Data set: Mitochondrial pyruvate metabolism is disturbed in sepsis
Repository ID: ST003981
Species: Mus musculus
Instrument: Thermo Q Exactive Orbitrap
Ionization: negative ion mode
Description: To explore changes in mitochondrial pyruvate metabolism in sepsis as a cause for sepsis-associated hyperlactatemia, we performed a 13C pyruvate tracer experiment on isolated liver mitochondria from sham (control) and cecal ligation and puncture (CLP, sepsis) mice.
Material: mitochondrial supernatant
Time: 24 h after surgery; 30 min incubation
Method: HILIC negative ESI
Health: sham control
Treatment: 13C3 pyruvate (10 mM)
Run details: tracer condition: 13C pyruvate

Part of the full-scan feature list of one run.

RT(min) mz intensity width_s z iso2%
19.96 155.002 5.2e6 93 - -
19.96 171.103 4.6e6 26 - -
19.96 180.066 3.9e5 70 - -
19.97 185.129 4.0e5 46 - -
20.01 100.077 4.1e5 30 - -
20.04 169.087 1.5e6 112 1 -
20.04 215.111 3.2e5 52 - -
20.05 187.117 3.7e5 31 - -
20.12 147.041 1.3e6 26 - -
20.14 214.108 2.7e6 52 - -
20.18 141.019 5.3e5 9 - -
20.20 147.030 1.2e6 16 - -
20.20 154.124 1.1e6 24 - -
20.20 125.097 9.2e5 81 - -
20.23 224.165 3.4e5 45 - -
20.26 256.227 8.8e5 41 - -
20.26 399.321 3.3e5 29 - -
20.34 201.132 5.1e5 32 - -
20.35 189.077 6.1e5 46 - -
20.39 200.129 4.7e6 33 - -
20.42 147.030 1.2e6 12 - -
20.46 147.030 1.3e6 63 - -
20.47 287.196 4.0e5 85 - -
20.47 290.196 3.2e5 52 - -
20.59 298.201 5.0e5 37 - -
20.62 353.160 3.3e5 43 - -
20.67 183.122 7.5e5 38 - -
20.69 227.176 4.0e5 67 - -
20.70 272.113 1.2e6 59 1 -
20.71 295.201 9.6e5 26 1 -
20.79 182.118 6.7e6 41 - -
20.79 179.035 3.5e5 34 - -
20.80 219.102 3.9e5 24 - -
20.80 319.211 3.3e5 14 - -
20.82 369.175 3.3e5 23 - -
20.83 241.105 1.7e6 23 1 -
20.83 159.106 9.5e5 6 - -
20.84 168.103 9.1e5 54 - -
20.87 159.100 7.2e5 8 - -
20.88 184.098 3.6e6 28 1 -
20.88 243.142 4.6e5 33 - -
20.90 159.106 9.0e5 10 - -
20.90 353.160 3.2e5 6 - -
20.92 159.107 4.3e5 4 - -
20.94 279.206 3.7e6 27 1 -
20.95 339.227 2.3e6 27 1 -
20.95 253.118 8.7e5 23 1 -
20.97 122.061 7.8e5 61 - -
20.98 187.117 7.6e5 30 - -
20.99 137.085 7.2e5 23 - -
21.00 257.122 3.1e5 66 - -
21.01 186.113 8.2e6 30 - -
21.03 168.066 1.2e6 76 - -
21.03 126.092 4.5e5 39 - -
21.04 256.118 2.5e6 128 - -
21.04 313.212 1.6e6 31 - -
21.04 252.087 5.0e5 32 - -
21.09 253.191 8.4e5 31 - -
21.12 185.027 5.2e6 30 - -
21.12 144.103 9.2e5 93 - -
21.15 272.186 2.0e6 36 - -
21.16 187.061 9.3e5 67 - -
21.16 189.113 3.6e5 16 - -
21.16 328.247 3.1e5 29 - -
21.17 212.165 4.2e6 34 - -
21.17 186.031 5.2e5 30 - -
21.17 226.072 3.7e5 35 - -
21.18 302.196 7.6e5 42 - -
21.22 213.168 5.1e5 33 - -
21.27 326.195 1.2e6 28 - -
21.28 227.128 2.4e6 21 - -
21.28 312.180 8.9e5 25 - -
21.30 286.237 2.1e6 31 - -
21.30 243.123 7.3e5 26 - -
21.31 271.154 6.9e5 39 - -
21.32 228.131 3.1e5 18 - -
21.34 353.160 3.2e5 15 - -
21.35 198.077 4.2e5 213 - -
21.35 287.241 3.4e5 31 - -
21.36 100.934 9.7e6 324 - -
21.36 115.040 4.9e6 245 - -
21.36 239.089 9.6e5 18 - -
21.36 133.924 3.9e5 625 - -
21.37 113.097 9.5e6 20 1 -
21.37 143.071 3.1e6 25 1 -
21.37 252.123 1.7e6 32 - -
21.37 246.134 8.8e5 21 - -
21.38 215.092 6.2e5 20 - -
21.38 241.108 3.1e5 24 - -
21.39 158.090 3.1e6 20 1 -
21.39 367.160 3.8e5 15 - -
21.40 245.139 5.7e5 31 - -
21.40 270.206 3.1e5 32 - -
21.41 87.009 6.3e6 266 - -
21.41 214.144 2.5e6 22 - -
21.42 197.082 3.4e5 24 - -
21.42 271.202 3.2e5 124 - -
21.45 269.113 7.0e5 21 - -
21.48 244.118 1.5e6 30 1 -
21.52 155.071 4.4e6 196 - -
21.52 214.108 2.7e6 34 1 -
21.54 208.134 2.9e6 52 1 -
21.56 371.290 3.1e5 31 - -
21.57 130.087 6.9e5 56 - -
21.57 174.077 6.8e5 19 - -
21.59 298.237 7.1e5 24 1 -
21.66 173.082 3.3e6 25 - -
21.66 298.128 7.9e5 32 - -
21.67 257.150 4.0e5 36 - -
21.68 265.130 4.4e5 17 - -
21.71 172.106 5.5e5 30 - -
21.72 128.108 2.1e6 21 1 -
21.72 395.148 8.3e5 47 - -
21.72 294.131 4.0e5 16 - -
21.73 422.202 4.3e5 19 - -
21.73 386.253 3.4e5 43 - -
21.74 216.123 1.4e6 19 - -
21.74 242.103 9.3e5 36 - -
21.77 268.227 3.8e5 21 - -
21.78 184.098 4.9e6 22 1 -
21.78 241.107 3.2e5 6 - -
21.79 464.104 6.9e5 45 1 -
21.80 441.296 5.8e5 16 1 -
21.81 171.103 5.9e6 37 - -
21.81 266.133 3.3e5 26 - -
21.82 317.206 5.6e5 33 - -
21.84 255.072 3.9e5 63 - -
21.89 153.056 2.1e6 98 - -
21.89 192.139 1.8e6 26 1 -
21.89 274.165 1.8e6 31 - -
21.89 264.136 9.0e5 28 - -
21.89 297.217 3.8e5 29 - -
21.91 388.269 3.9e5 35 - -
21.93 280.154 9.6e5 37 1 -
21.98 240.069 4.3e5 15 - -
21.99 194.118 7.0e5 27 - -
21.99 316.175 5.2e5 44 - -
21.99 211.097 5.2e5 31 - -
21.99 250.119 4.7e5 27 - -
22.00 241.108 3.2e5 15 - -
22.03 337.284 5.0e5 77 - -
22.13 272.186 6.0e6 25 - -
22.16 284.222 4.5e6 27 1 -
22.16 273.189 9.4e5 24 - -
22.17 158.119 6.8e6 102 - -
22.17 213.168 3.5e5 31 - -
22.18 199.097 8.9e5 29 - -
22.18 316.211 3.7e5 86 - -
22.20 230.103 4.3e6 19 1 -
22.20 154.124 9.0e5 25 - -
22.20 325.248 5.4e5 45 - -
22.20 232.155 3.1e5 39 - -
22.21 185.082 3.1e6 67 1 -
22.21 168.139 2.2e6 16 1 -
22.21 236.092 4.7e5 21 - -
22.21 314.232 3.5e5 18 - -
22.23 269.121 5.2e5 49 - -
22.24 273.181 7.0e5 28 - -
22.25 510.328 4.4e5 20 - -
22.27 224.129 5.0e6 55 - -
22.27 268.118 3.7e6 53 - -
22.27 198.113 2.5e6 62 - -
22.27 286.237 2.4e6 31 1 -
22.27 302.260 5.5e5 22 - -
22.27 231.171 5.1e5 24 - -
22.27 171.150 3.5e5 21 - -
22.28 196.061 4.5e6 17 1 -
22.28 125.061 2.0e6 53 - -
22.28 201.124 1.6e6 20 - -
22.28 227.176 1.5e6 31 1 -
22.28 159.122 6.2e5 68 - -
22.28 192.103 4.0e5 82 - -
22.31 401.337 3.6e5 32 - -
22.32 226.108 1.7e6 54 - -
22.32 225.132 6.7e5 34 - -
22.32 220.097 3.4e5 80 - -
22.34 174.113 1.3e6 33 - -
22.37 255.134 7.7e5 17 - -
22.42 142.087 4.0e6 29 1 -
22.42 168.989 1.2e6 14 - -
22.45 240.123 5.7e6 60 - -
22.47 212.979 6.1e5 15 - -
22.47 155.108 4.3e5 41 - -
22.48 213.124 3.2e6 17 - -
22.48 237.160 1.0e6 20 - -
22.48 241.127 7.2e5 38 - -
22.48 169.050 3.9e5 2 - -
22.48 357.274 3.3e5 34 - -
22.49 254.085 9.0e5 19 - -
22.49 283.165 5.8e5 21 - -
22.49 319.141 4.9e5 16 - -
22.50 300.217 4.0e5 49 - -
22.52 169.050 4.1e5 3 - -
22.53 274.201 1.4e6 38 - -
22.53 214.127 3.2e5 20 - -
22.54 241.108 3.9e5 27 - -
22.55 283.117 1.1e6 17 - -
22.55 281.222 4.2e5 91 - -
22.55 385.305 3.5e5 29 - -
22.56 266.139 1.6e6 29 - -
